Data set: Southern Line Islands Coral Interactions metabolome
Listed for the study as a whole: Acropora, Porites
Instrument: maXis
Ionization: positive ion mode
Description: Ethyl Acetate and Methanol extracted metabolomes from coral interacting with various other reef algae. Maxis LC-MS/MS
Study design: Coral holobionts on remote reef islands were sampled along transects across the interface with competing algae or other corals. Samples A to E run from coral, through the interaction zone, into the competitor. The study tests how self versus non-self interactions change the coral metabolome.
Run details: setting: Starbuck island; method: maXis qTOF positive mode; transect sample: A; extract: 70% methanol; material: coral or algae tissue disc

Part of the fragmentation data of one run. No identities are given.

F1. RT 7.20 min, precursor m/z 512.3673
Major: 98.990 | Moderate: 155.018	167.991	327.348	450.293	449.265	286.243	226.042	467.294	437.215	215.137	467.266	469.405	104.112	487.296	125.138	389.268	97.102

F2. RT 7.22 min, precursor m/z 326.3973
Major: 326.396 | Moderate: 186.232	154.947	286.341	119.093	193.117	73.028	158.943	113.064	137.104	237.148 | Minor: 104.877	278.052	216.110	117.076	209.015	229.952	263.252

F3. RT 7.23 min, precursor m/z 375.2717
Major: 375.269 | Moderate: 249.123	299.220	295.175	287.168	201.126	149.028	238.902	151.093	162.961	199.051	373.341	173.980	285.721	366.885	149.089	293.116	308.187

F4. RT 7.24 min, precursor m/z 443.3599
Major: 443.364 | Moderate: 214.160	251.152	263.146	441.346	121.070	258.085	292.136	399.983	409.683	321.151	331.246	390.726	427.259	347.198	150.033	375.282	118.927

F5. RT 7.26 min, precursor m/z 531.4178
Major: 531.416 | Moderate: 447.313	109.077	529.345	300.951	264.164	305.168	193.126	136.126	250.159	161.147	173.136	259.141	367.335	132.097	391.179	175.161	123.085

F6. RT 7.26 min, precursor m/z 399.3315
Major: 399.330 | Moderate: 163.040	170.101	279.175	301.262	366.878	233.108	99.045	193.178	349.286	240.057	332.177	154.951	338.211	374.912	288.088	254.310	283.287

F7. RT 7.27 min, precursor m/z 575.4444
Major: 575.452 | Moderate: 449.267	301.145	294.186	390.180	318.211	333.688	510.324	511.313	321.140	431.336	302.226	303.217	525.236	403.305	494.710	526.275	245.135

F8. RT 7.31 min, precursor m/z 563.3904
Major: 293.188 | Moderate: 284.343	294.211	291.255	561.423	502.332	561.389	197.146	294.186	104.118	153.163	164.162	175.201	252.162	304.143	496.336	376.343	215.030

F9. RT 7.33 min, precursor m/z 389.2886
Major: 195.114	386.307	290.237	210.974	126.082	176.116	349.353	285.109 | Moderate: 189.100	267.096	212.129	113.012	276.131	154.944	150.062	276.216	315.179	373.280

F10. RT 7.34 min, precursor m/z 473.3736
Major: 473.372 | Moderate: 184.084	417.326	471.340	166.104	388.355	280.113 | Minor: 119.090	169.093	361.219	362.165	363.193	238.164	274.697	299.916	125.029	256.180	275.135

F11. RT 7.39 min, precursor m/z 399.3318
Major: 399.330 | Moderate: 311.312	253.095	131.094	226.994	259.135	262.126	243.160	329.277	123.151	189.177	283.698	137.140	213.101	281.898	179.090	275.192	376.131

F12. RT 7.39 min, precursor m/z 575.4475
Major: 575.446 | Moderate: 104.115	257.148	357.702	305.158	368.679	274.697	392.250	407.667	230.937	400.740	405.211 | Minor: 377.147	151.105	389.315	270.060	363.166	123.049

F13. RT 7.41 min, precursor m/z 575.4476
Major: 575.449 | Moderate: 412.900	333.048	348.070	389.343	474.346	104.125	446.251	494.276	261.180	353.072	233.147	361.254	309.226	492.415	104.108	167.085	184.086

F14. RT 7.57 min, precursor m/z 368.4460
Major: 368.446 | Moderate: 256.310	156.178	273.069	168.162	94.076	341.168	107.092	131.012	295.144	320.153	161.066	137.061	179.114	148.116	183.151	217.799	304.095

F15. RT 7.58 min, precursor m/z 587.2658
Major: 587.261 | Moderate: 527.214	527.248	541.253	217.133	195.092	447.265	551.218	464.257	526.117	528.246	392.337	236.169	277.226	341.209	500.487	527.295	264.170

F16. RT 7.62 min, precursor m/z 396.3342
Major: 109.107	125.831	267.175	108.059	99.051	149.159	317.217	121.073	236.089	261.151	285.180	307.087	307.310	169.103	262.107	111.124	160.125	106.055

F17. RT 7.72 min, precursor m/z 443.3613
Major: 443.361 | Moderate: 162.080	143.068	328.873	335.045	405.203	166.086	173.023	135.085	240.113	262.126	368.404	440.480	269.225	319.238	147.830	286.725 | Minor: 91.060

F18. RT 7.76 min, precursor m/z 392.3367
Major: 262.192 | Moderate: 263.197	285.196	199.161	264.199	226.227	181.093	185.052	256.144	164.114	187.162	319.206	337.193	115.022	179.154	221.196	389.268	333.219

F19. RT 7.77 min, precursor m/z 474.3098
Major: 474.309	414.276	174.142	175.120	238.153	362.172	202.136 | Moderate: 433.295	238.094	119.081	312.137	369.161	180.876	187.088	218.125	305.213	222.159	307.209

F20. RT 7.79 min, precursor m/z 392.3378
Major: 267.175	262.193	297.086	331.165	317.211 | Moderate: 215.085	166.078	229.098	236.175	125.073	209.141	389.272	183.086	323.202	363.265	226.961	147.148	193.114

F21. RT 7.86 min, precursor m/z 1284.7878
Major: 653.384	654.392 | Moderate: 655.388	367.213	656.377	653.777	373.218	919.018	656.248	878.421 | Minor: 368.263	905.726	601.944	657.273	610.796	661.444	490.333	654.480

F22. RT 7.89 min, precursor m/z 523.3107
Major: 523.308	389.329 | Moderate: 104.112	134.990	265.194	135.121	349.271	327.236	521.331	150.150	213.087	240.125	149.135	109.108	169.036	184.078	475.453	234.133

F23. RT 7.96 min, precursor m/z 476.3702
Major: 343.215 | Moderate: 344.219	461.344	362.230	305.266	221.160	345.221	474.303	473.356	411.205	389.331	349.237	226.054	473.320	361.229	217.175	234.172	473.427

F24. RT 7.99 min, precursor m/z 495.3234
Major: 433.289	185.088	493.307	435.295	323.175	493.348 | Moderate: 167.078	322.366	435.323	321.156	495.320	137.145	265.079	282.166	333.310	235.134	183.073	381.168

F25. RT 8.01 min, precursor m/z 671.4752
Major: 367.214	349.233	369.233	368.222 | Moderate: 669.380	306.187	343.216	671.474	559.417	351.230	371.267	321.144	376.336	519.354	352.242	138.102	177.166	591.356

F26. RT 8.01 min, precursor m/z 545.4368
Major: 545.436	119.094 | Moderate: 217.054	249.187	508.489	485.374	543.362	107.092	398.246	543.441	543.475	152.049	249.099	239.179	479.420	209.053	291.174	305.186

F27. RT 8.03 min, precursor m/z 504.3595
Major: 501.410	444.335	504.363	502.406 | Moderate: 332.206	502.356	180.085	162.983	161.073	501.350	125.105	179.080	237.144	265.190	445.341	489.337	445.321	165.093

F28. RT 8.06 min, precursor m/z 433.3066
Major: 431.380	431.304	415.301	319.246	351.215 | Moderate: 233.211	194.128	265.155	377.178	189.097	234.121	400.272	344.201	179.100	238.164	343.219	354.318	123.089

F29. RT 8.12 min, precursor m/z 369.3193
Major: 369.318 | Moderate: 263.104	117.078	141.131	109.102	169.056	107.086	99.045	161.144	108.067	165.102	153.094	171.128	270.307	76.054	275.109	288.000	97.981

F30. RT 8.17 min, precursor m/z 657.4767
Major: 267.139	323.200 | Moderate: 415.207	375.251	433.200	472.277	371.265	219.182	324.208	421.288	434.216	527.334	416.204	601.373	157.105	279.139	486.273	377.243

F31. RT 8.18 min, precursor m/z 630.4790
Major: 177.127	319.239	249.124	421.282	339.307	305.151 | Moderate: 206.153	403.305	187.134	338.277	299.131	331.216	233.135	273.188	628.466	117.093	251.101	263.152

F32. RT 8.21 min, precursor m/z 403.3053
Major: 385.291 | Moderate: 345.233	401.312	295.223	271.099	125.101	229.994	384.207	235.112	269.065	155.078	291.286	123.049	336.256	386.292	153.064	299.252	318.162

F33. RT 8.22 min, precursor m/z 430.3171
Major: 107.085	339.303	209.096	172.022	319.199	211.104	388.291	121.110	144.103	183.002	230.139	371.287	291.187	373.290	197.168	205.129	373.322	315.211

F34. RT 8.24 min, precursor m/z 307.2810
Major: 121.110	95.087	269.173 | Moderate: 207.184	239.142	93.074	113.073	159.061	98.126	123.122	164.132	109.114	207.098	110.110	149.135	158.111	172.106	291.177

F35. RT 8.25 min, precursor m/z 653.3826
Major: 335.240	336.241 | Moderate: 339.304	337.234	575.342	653.377	450.090	104.106	352.212	265.142	265.327	593.358	515.357	593.225	651.451	165.181	125.111	340.320

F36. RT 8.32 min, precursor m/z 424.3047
Major: 167.039	189.105	222.122	255.187	95.092	173.105	355.004	111.964	364.305	109.108	220.144	313.274	109.071	123.116	149.145	176.116	338.277	213.133

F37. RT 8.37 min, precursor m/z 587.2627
Major: 587.265 | Moderate: 530.384	421.274	585.422	319.249	527.251	360.282	585.529	313.220	511.242	544.284	585.490	513.249	584.416	531.379	535.960	347.170	165.102

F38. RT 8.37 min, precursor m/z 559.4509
Major: 301.229 | Moderate: 557.455	557.398	478.191	504.283	289.211	502.374	288.940	319.222	477.347	500.482	154.966	187.145	302.234	348.160	556.493	155.110	237.127

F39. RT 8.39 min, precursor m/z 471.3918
Major: 471.393 | Moderate: 363.185	415.306	191.128	251.070	302.185	135.064	341.339	282.229	121.022	123.127	210.128	304.067	161.149	295.083	362.181	405.231	255.133

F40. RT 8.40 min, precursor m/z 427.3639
Major: 427.366 | Moderate: 237.167	230.143	255.152	153.138	189.111	273.184	149.115	167.121	309.271	111.124	324.341	384.347	196.091	213.139	291.181	314.240	109.108

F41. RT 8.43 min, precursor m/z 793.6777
Major: 250.190	221.188 | Moderate: 362.322	408.334	206.161	266.191	406.320	236.174	251.196	222.192	220.179	407.326	178.127	363.334 | Minor: 409.334	377.267	249.216	207.171

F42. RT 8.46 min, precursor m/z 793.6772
Major: 250.191	221.187	266.189 | Moderate: 236.175	406.316	222.192	362.322	408.331	251.194	220.179	407.326	409.337 | Minor: 206.163	249.181	237.184	192.141	267.194	151.106

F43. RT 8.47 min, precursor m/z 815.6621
Major: 430.318 | Moderate: 431.314	516.367	221.188	222.197 | Minor: 250.189	167.155	433.306	433.339	435.304	716.563	295.216	430.450	431.181	505.355	588.454	274.202	160.054

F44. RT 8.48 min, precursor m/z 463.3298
Major: 463.328 | Moderate: 351.201	249.121	447.392	169.069	461.386	447.143	173.107	242.174	295.216	277.219	418.215	150.077	373.385	255.187	461.226	193.051	46.973

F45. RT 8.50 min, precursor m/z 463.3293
Major: 463.335	373.376	191.118	351.204	461.287 | Moderate: 461.319	461.240	461.347	461.450	232.144	405.297	461.391	333.195	149.072	306.222	109.106	296.215	403.251

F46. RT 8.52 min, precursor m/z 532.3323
Major: 529.433	119.092	530.431	356.262	515.265	516.333	263.144	423.233	263.223	370.811	451.239	529.425	319.202	479.288	480.296	289.228	339.208 | Moderate: 165.056

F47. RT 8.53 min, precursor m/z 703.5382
Major: 371.245 | Moderate: 372.251	423.370	389.262	700.013	701.494	700.506	423.249	355.263	323.162	703.547	519.513	323.205	308.295	353.113	370.286	317.225	375.259

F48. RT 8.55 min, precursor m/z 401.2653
Major: 109.107	371.244 | Moderate: 399.283	162.844	313.197	118.130	253.089	381.426	157.094	336.293	153.062	398.480	173.147	305.109	110.985	278.693	193.065	263.139

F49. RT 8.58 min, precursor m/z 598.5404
Major: 598.535 | Moderate: 283.211	259.138	257.257	181.173	596.407	596.492	292.181	307.216	327.236	233.161	262.239	111.085	248.167	179.092	243.228	163.113	221.241

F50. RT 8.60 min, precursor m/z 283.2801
Major: 102.098	116.113	125.099 | Moderate: 116.131	171.118	60.057	121.110	111.086	214.178	117.115	129.027	99.087	149.135	174.916	200.224	179.055	100.086	136.124

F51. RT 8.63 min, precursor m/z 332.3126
Major: 106.098	161.071	120.063	148.120	295.206	177.095	136.938	164.009	159.044	181.136	303.221	133.110	148.999	161.994	135.124	290.906 | Moderate: 226.084	162.144

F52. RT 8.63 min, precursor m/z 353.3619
Major: 109.105 | Moderate: 107.084	130.992	271.152	281.044	206.202	125.098	199.065	351.256	287.112	133.107	123.125	201.089	301.245	123.091	281.201	223.101	289.150

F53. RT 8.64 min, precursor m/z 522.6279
Major: 522.633 | Moderate: 520.435	479.293	520.336	379.307	443.407	122.051	186.941	445.302	265.148	185.136	485.400	352.242	165.128	246.118	294.129	137.077	464.279

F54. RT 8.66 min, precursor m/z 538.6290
Major: 538.630	536.650 | Moderate: 535.357	282.328	496.310	209.122	223.145	297.107	213.096	423.360	133.094	238.084	127.123	202.132	236.141	136.089	119.090	140.152

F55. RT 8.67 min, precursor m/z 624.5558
Major: 624.554 | Moderate: 283.205	320.176	189.171	292.163	226.964	302.150	622.451	621.452	388.989	175.122	463.897	477.339	605.264	234.166	381.314	423.245	291.126

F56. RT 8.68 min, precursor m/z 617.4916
Major: 615.518	312.155	615.565	542.426	615.447	335.191	515.330	211.124	460.124	216.930	207.075	177.116	269.111	443.141	277.170	307.160	310.336	364.389

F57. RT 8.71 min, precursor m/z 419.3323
Major: 417.265 | Moderate: 124.045	285.116	307.202	264.154	155.023	240.977	341.293	66.886	324.348	148.060	113.092	189.185	305.060	331.242	345.258	172.129	261.103

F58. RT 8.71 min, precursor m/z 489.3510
Major: 487.402	377.219	423.244	489.349	289.146 | Moderate: 431.375	156.041	486.418	264.154	165.069	315.254	317.250	163.083	355.725	390.349	291.238	401.206	285.173

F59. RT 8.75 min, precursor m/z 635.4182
Major: 633.459	635.415	307.178	633.498	632.472	155.021	325.177	226.965	251.105 | Moderate: 274.050	203.192	263.185	291.252	355.319	575.387	369.150	632.530	326.161

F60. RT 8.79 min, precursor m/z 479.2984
Major: 479.294 | Moderate: 282.333	239.111	137.145	155.120	191.119	322.258	193.173	343.252	279.137	420.208	424.320	445.403	290.977	388.338	189.171	439.349	309.152

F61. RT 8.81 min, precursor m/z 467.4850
Major: 449.470 | Moderate: 242.297	467.479	406.464	450.471	208.179	198.193	465.266	432.444	280.318	240.282	180.184	210.200	465.301	225.087	123.120	422.457	121.106

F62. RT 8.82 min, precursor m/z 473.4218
Major: 473.421	361.170	134.988 | Moderate: 381.314	305.111	333.263	122.106	388.350	145.070	243.039	374.858	133.089	137.150	273.112	132.997	249.285	270.255	434.340

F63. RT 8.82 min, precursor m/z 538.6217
Major: 538.624 | Moderate: 536.643	286.331	282.323	535.356	496.298	495.296	481.370	236.150	329.310	161.066	205.206	337.191	213.095	461.316	186.088	303.148	372.177

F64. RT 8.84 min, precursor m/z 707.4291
Major: 707.435 | Moderate: 704.542	423.257	318.180	204.105	320.167	303.148	704.479	283.173	310.157	111.132	225.130	236.199	295.127	413.766	418.688	649.532	121.112

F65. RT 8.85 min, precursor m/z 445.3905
Major: 445.388 | Moderate: 443.378	442.408 | Minor: 165.092	371.970	119.089	333.146	141.061	175.048	278.992	279.158	373.303	151.166	155.031	306.271	237.087	262.065	273.194

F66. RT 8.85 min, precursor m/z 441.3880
Major: 109.069	181.059	107.051	182.067	215.190	441.394	171.071 | Moderate: 137.143	177.103	188.121	141.059	423.417	149.103	169.049	307.105	123.083	319.342	110.108

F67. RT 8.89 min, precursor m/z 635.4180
Major: 635.418 | Moderate: 633.462	269.119	251.106	632.458	233.091	575.379	325.196	576.403	226.966	294.956	633.511	229.120	632.451	213.125	633.198	505.325	209.125

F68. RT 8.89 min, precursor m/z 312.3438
Major: 312.341 | Moderate: 125.060	119.092	137.061	151.149	54.892	221.104	267.240	111.015	140.994	99.087	310.342	273.165	175.032	268.269	219.094	194.078	142.994

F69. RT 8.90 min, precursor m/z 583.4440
Major: 583.452	105.075	217.165	529.446	580.946 | Moderate: 136.135	387.277	153.187	222.143	241.159	74.985	101.066	527.337	124.129	223.175	258.047	447.329	157.127

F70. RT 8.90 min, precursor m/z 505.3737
Major: 505.373	503.365 | Moderate: 503.439	393.244	445.285	411.340	237.155	443.378	394.256	306.878	391.237	195.142	313.218	403.418	231.164	106.088	391.333	487.450

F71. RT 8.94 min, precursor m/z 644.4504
Major: 644.455	586.433	641.462	280.172	95.090 | Moderate: 321.187	532.436	376.226	403.314	320.278	470.717	93.075	462.325	460.418	550.387	642.545	97.106	148.128

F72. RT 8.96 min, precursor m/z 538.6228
Major: 538.624	536.642 | Moderate: 236.144	287.325	227.078	495.280	520.617	496.301	105.073	274.219	382.286	406.204	334.332	536.460	181.123	195.067	197.099	211.107

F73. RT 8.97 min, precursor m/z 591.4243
Major: 591.421 | Moderate: 589.468	479.270	233.211	588.481	376.324	267.168	479.341	251.139	433.371	479.294	383.253	131.090	531.424	314.131	144.091	589.268	270.336

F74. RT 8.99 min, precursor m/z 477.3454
Major: 477.346	365.214 | Moderate: 475.309	153.063	366.224	417.325	253.081	403.250	249.121	417.381	422.377	128.155	474.417	171.079	123.083	367.345	376.301	262.830
